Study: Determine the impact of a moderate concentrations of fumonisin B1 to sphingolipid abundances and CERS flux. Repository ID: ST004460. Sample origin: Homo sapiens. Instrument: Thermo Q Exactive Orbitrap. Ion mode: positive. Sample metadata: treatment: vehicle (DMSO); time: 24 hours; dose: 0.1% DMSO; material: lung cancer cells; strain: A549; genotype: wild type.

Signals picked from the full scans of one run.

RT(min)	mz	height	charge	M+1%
10.44	737.507	2.3e6	-	-
10.47	852.560	2.3e6	1	44
10.47	575.504	4.7e6	1	38
10.53	881.516	5.7e6	1	47
10.53	859.534	4.3e6	1	48
10.53	647.423	2.8e6	1	47
10.54	599.504	1.3e7	1	43
10.54	876.560	9.4e6	1	49
10.54	665.433	2.8e6	1	45
10.56	763.523	2.8e6	1	37
10.61	850.547	2.1e6	1	46
10.61	845.591	3.2e6	1	52
10.63	902.576	1.8e7	1	54
10.63	885.549	7.4e6	1	50
10.63	907.531	6.7e6	1	50
10.64	625.519	2.3e7	1	43
10.65	675.544	4.1e7	1	43
10.65	753.544	8.1e6	1	40
10.65	340.357	2.8e6	1	24
10.66	697.525	2.5e6	1	41
10.68	757.708	6.2e6	1	52
10.68	758.286	2.8e6	1	32
10.69	886.580	4.9e6	1	53
10.70	678.507	4.8e7	1	39
10.70	700.489	3.5e6	1	38
10.71	568.535	1.2e7	1	42
10.71	702.507	2.2e6	1	43
10.72	757.575	3.7e6	1	46
10.73	855.654	1.9e7	1	47
10.73	877.635	6.7e6	1	50
10.73	837.643	4.3e6	1	42
10.73	752.523	3.2e6	1	39
10.73	513.537	3.1e6	1	40
10.75	774.281	3.6e6	1	31
10.78	613.519	2.9e6	1	41
10.79	696.476	4.2e6	1	44
10.79	680.452	3.1e6	1	24
10.80	813.538	5.5e6	1	41
10.81	723.541	5.2e6	1	45
10.81	732.598	4.9e6	1	43
10.82	701.560	6.3e7	1	43
10.82	710.616	6.0e7	1	43
10.82	649.402	4.4e6	1	42
10.82	712.527	2.5e6	1	42
10.83	728.523	3.2e6	1	48
10.84	429.373	5.3e6	1	25
10.85	854.576	6.8e6	1	45
10.85	601.519	3.6e6	1	47
10.85	859.531	2.6e6	1	54
10.86	726.504	3.9e6	1	44
10.86	837.549	3.4e6	1	50
10.89	787.520	4.1e6	1	46
10.89	677.560	3.2e6	1	55
10.90	765.538	3.6e7	1	41
10.90	762.528	1.1e7	1	62
10.91	679.449	1.1e7	1	47
10.92	704.523	8.4e7	1	44
10.92	577.519	3.0e7	1	40
10.94	766.559	4.5e6	1	45
10.94	930.606	2.6e6	1	60
10.94	885.547	2.4e6	1	52
10.95	603.535	1.8e7	1	41
10.95	880.591	1.1e7	1	45
10.95	863.564	4.5e6	1	54
10.95	689.559	4.3e7	1	44
10.95	897.622	3.1e6	1	60
10.97	647.422	2.9e6	1	37
10.98	693.600	1.1e7	1	41
10.98	778.538	9.8e6	1	45
10.98	675.590	9.7e6	1	39
10.98	651.534	5.5e6	1	47
10.98	928.591	4.8e6	1	51
10.98	513.537	3.8e6	1	32
10.98	1652.095	2.2e6	1	82
10.99	805.575	5.0e6	1	47
11.01	904.591	8.8e7	1	52
11.02	627.535	1.2e8	1	46
11.02	887.565	3.8e7	1	54
11.02	692.522	2.3e7	1	41
11.02	1791.149	7.9e6	1	112
11.02	1774.122	4.0e6	1	78
11.02	909.546	7.6e6	1	54
11.02	774.281	2.8e6	1	39
11.03	839.554	6.9e6	1	49
11.03	531.408	3.3e6	1	33
11.03	649.401	3.0e6	1	43
11.03	1678.111	2.6e6	1	86
11.04	754.538	2.6e7	1	45
11.04	632.277	2.0e7	1	23
11.04	620.566	7.7e6	1	44
11.04	649.303	3.8e6	1	29
11.05	791.554	1.6e7	-	-
11.05	1702.112	3.9e6	1	97
11.05	809.606	3.7e6	1	46
11.06	730.538	9.4e7	1	44
11.07	815.554	3.4e7	1	46
11.07	812.544	8.2e6	1	63
11.07	788.544	4.0e6	1	63
11.08	792.557	7.1e6	1	27
11.09	664.528	1.1e7	1	39
